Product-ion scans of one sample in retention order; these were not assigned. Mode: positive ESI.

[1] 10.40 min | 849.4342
moz = np.array([549.484, 550.487, 551.499, 552.503, 575.498, 576.502, 577.514, 578.518, 603.530, 604.535])
relInt = np.array([61, 61, 48, 50, 100, 91, 31, 37, 11, 17])

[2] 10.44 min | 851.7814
moz = np.array([369.351, 551.493, 552.499, 553.507, 554.510, 576.502, 577.506, 578.513, 688.598, 851.775])
relInt = np.array([100, 7, 8, 5, 4, 6, 12, 12, 21, 80])

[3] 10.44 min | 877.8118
moz = np.array([575.498, 576.505, 577.511, 578.515, 579.522, 580.525, 601.514, 602.520, 603.524, 604.527])
relInt = np.array([61, 19, 100, 45, 33, 24, 62, 18, 45, 33])

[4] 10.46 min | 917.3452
moz = np.array([610.870, 611.876, 612.881, 613.888, 614.894, 914.398, 917.338])
relInt = np.array([3, 27, 93, 75, 11, 3, 100])

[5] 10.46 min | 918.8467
moz = np.array([611.875, 612.881, 613.887, 614.891, 615.897, 917.339, 918.842])
relInt = np.array([3, 33, 100, 60, 4, 5, 7])

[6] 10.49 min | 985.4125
moz = np.array([88.113, 102.128, 944.859, 945.373, 985.407])
relInt = np.array([4, 3, 100, 6, 28])

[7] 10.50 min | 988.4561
moz = np.array([88.113, 906.758, 944.857, 945.368, 985.404, 985.891])
relInt = np.array([45, 5, 100, 7, 87, 33])

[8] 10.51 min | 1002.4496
moz = np.array([102.128, 944.859, 985.407, 985.894, 988.425, 1002.440])
relInt = np.array([8, 10, 9, 4, 100, 40])

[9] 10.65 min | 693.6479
moz = np.array([161.131, 369.350, 370.353, 371.357, 372.359, 673.586])
relInt = np.array([3, 100, 34, 40, 16, 17])

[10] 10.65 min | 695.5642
moz = np.array([327.229, 369.350, 370.354, 371.357, 372.360, 580.533, 673.587, 676.596, 693.626, 695.570])
relInt = np.array([3, 80, 53, 57, 22, 9, 22, 3, 27, 100])

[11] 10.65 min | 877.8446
moz = np.array([575.501, 576.504, 577.514, 578.517, 579.530, 580.533, 603.530, 604.533, 860.774, 874.991])
relInt = np.array([13, 24, 98, 100, 14, 20, 70, 89, 16, 7])

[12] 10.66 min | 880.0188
moz = np.array([576.504, 577.516, 578.519, 579.524, 580.528, 603.532, 604.535, 605.540, 606.542, 877.798])
relInt = np.array([7, 47, 100, 39, 34, 25, 62, 21, 21, 4])

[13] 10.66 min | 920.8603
moz = np.array([88.113, 613.891, 879.810, 881.752, 917.827, 920.858])
relInt = np.array([10, 4, 4, 100, 22, 29])

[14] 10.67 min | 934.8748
moz = np.array([102.128, 613.887, 879.819, 881.754, 917.826, 920.861, 934.873])
relInt = np.array([8, 3, 4, 100, 19, 45, 24])

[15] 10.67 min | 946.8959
moz = np.array([88.113, 879.807, 881.752, 917.822, 920.856, 934.781, 934.871])
relInt = np.array([70, 4, 100, 23, 48, 12, 36])

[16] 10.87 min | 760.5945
moz = np.array([161.134, 184.073, 243.210, 287.271, 369.350, 370.353, 371.358, 372.360, 652.599, 669.624])
relInt = np.array([3, 14, 3, 3, 100, 35, 38, 18, 3, 29])

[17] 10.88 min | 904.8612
moz = np.array([577.516, 579.530, 603.530, 605.545, 607.560, 631.563, 878.811, 883.767, 887.800])
relInt = np.array([11, 4, 69, 100, 9, 9, 6, 14, 4])

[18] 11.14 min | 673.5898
moz = np.array([305.243, 369.349, 383.364, 656.630, 673.584])
relInt = np.array([4, 66, 5, 10, 100])

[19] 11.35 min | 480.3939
moz = np.array([88.112, 89.116, 301.140, 383.330, 413.264, 480.393])
relInt = np.array([11, 5, 6, 25, 100, 5])

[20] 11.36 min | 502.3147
moz = np.array([88.112, 301.139, 383.331, 383.367, 413.265, 480.392, 502.316])
relInt = np.array([21, 7, 19, 4, 100, 12, 31])

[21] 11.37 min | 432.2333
moz = np.array([119.084, 130.159, 135.079, 415.210, 415.247])
relInt = np.array([54, 100, 21, 15, 6])

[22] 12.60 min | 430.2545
moz = np.array([88.112, 151.092, 165.090, 166.093, 333.301, 350.323, 369.943, 384.326, 413.356, 430.250])
relInt = np.array([22, 2, 15, 5, 10, 6, 6, 11, 3, 100])

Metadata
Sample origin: Homo sapiens
Material: plasma
Title: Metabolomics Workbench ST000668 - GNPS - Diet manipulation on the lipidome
